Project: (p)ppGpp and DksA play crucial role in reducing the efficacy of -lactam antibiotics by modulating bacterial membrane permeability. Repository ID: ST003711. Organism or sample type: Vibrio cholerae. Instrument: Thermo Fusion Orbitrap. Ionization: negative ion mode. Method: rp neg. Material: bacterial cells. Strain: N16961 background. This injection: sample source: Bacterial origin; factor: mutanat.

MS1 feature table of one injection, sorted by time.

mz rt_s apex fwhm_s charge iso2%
179.0350 277 6.3e3 30 - -
320.8644 277 4.9e3 64 - -
159.8786 277 4.7e3 48 - -
330.8993 277 3.8e3 23 - -
379.9312 277 3.7e3 18 - -
588.8979 277 3.2e3 21 - -
357.8731 277 3.2e3 21 - -
271.8349 277 2.9e3 7 - -
244.1304 279 1.8e4 11 - -
210.9497 279 9.6e3 99 - -
99.0449 279 9.3e3 151 - -
256.8934 279 6.6e3 87 - -
193.0354 279 5.5e3 197 - -
343.1988 279 5.1e3 9 - -
292.9090 279 5.1e3 48 - -
167.8366 279 4.3e3 99 - -
297.9008 279 4.2e3 78 - -
162.8409 279 3.5e3 14 - -
282.9410 279 3.5e3 18 - -
140.0352 279 3.4e3 9 - -
199.8994 279 3.3e3 14 - -
746.2392 281 2.5e4 7 - -
197.8898 281 1.1e4 243 - -
602.6719 281 9.2e3 14 - -
279.8569 281 8.7e3 222 - -
223.9630 281 5.1e3 50 - -
147.9700 281 4.0e3 42 - -
401.8523 281 3.2e3 12 - -
530.8664 281 3.2e3 11 - -
76.0119 281 2.9e3 14 - -
231.1351 283 2.5e4 7 - -
663.2274 283 1.6e4 7 1 -
90.9926 283 1.5e4 28 - -
123.0086 283 9.5e3 184 - -
136.8629 283 8.4e3 18 - -
163.9287 283 6.2e3 69 - -
365.8495 283 3.8e3 16 - -
250.1451 283 3.6e3 11 - -
114.9897 284 8.5e3 97 - -
460.8559 284 6.1e3 149 - -
196.9439 284 4.6e3 73 - -
412.8989 284 4.0e3 18 - -
134.9878 284 3.5e3 30 - -
343.8674 284 3.0e3 18 - -
327.1176 286 1.1e4 9 - -
208.9365 286 8.0e3 25 - -
192.9588 286 7.1e3 18 - -
126.8808 286 5.1e3 213 - -
191.0137 286 4.6e3 21 - -
118.9924 286 4.5e3 34 - -
244.9856 286 4.4e3 12 - -
174.8288 286 4.3e3 18 - -
169.0869 286 3.9e3 25 - -
153.8685 286 3.8e3 21 - -
456.8616 286 3.7e3 18 - -
181.9765 286 2.9e3 11 - -
193.9519 286 2.8e3 11 - -
535.0848 288 3.2e4 12 2 -
561.5405 288 1.3e4 12 2 -
588.6901 288 7.9e3 11 - -
158.8466 288 4.6e3 75 - -
587.9959 288 4.1e3 12 - -
249.9640 288 3.9e3 27 - -
181.9917 290 3.0e4 7 - -
443.8656 290 1.0e4 154 - -
439.8886 290 9.1e3 183 - -
320.9039 290 6.5e3 32 - -
537.9008 290 5.1e3 23 - -
341.9329 290 3.9e3 7 - -
302.9911 290 3.6e3 14 - -
137.8989 290 3.4e3 14 - -
340.8997 290 3.1e3 7 - -
153.8998 290 3.0e3 16 - -
136.9096 292 6.9e3 186 - -
416.8470 292 5.5e3 135 - -
257.9549 292 5.0e3 89 - -
224.9088 292 5.0e3 131 - -
191.9312 292 4.5e3 25 - -
323.9006 292 4.5e3 46 - -
271.8351 292 4.2e3 11 - -
216.9373 292 4.2e3 21 - -
324.9427 292 3.8e3 32 - -
175.0611 292 3.5e3 18 - -
140.0351 292 3.1e3 27 - -
187.1088 293 3.3e4 7 - -
325.8623 293 1.6e4 239 - -
112.0402 293 4.6e3 74 - -
88.0120 293 3.9e3 12 - -
644.2424 295 2.7e4 5 - -
299.1226 295 1.9e4 5 - -
653.2114 295 6.1e3 12 - -
214.9534 295 3.4e3 19 - -
237.9078 295 2.9e3 25 - -
168.8362 297 1.6e4 46 - -
163.0379 297 9.4e3 7 - -
197.8522 297 7.1e3 42 - -
160.8436 297 5.3e3 14 - -
98.9557 297 4.0e3 27 - -
170.8332 299 2.2e4 289 - -
164.8360 299 2.1e4 122 - -
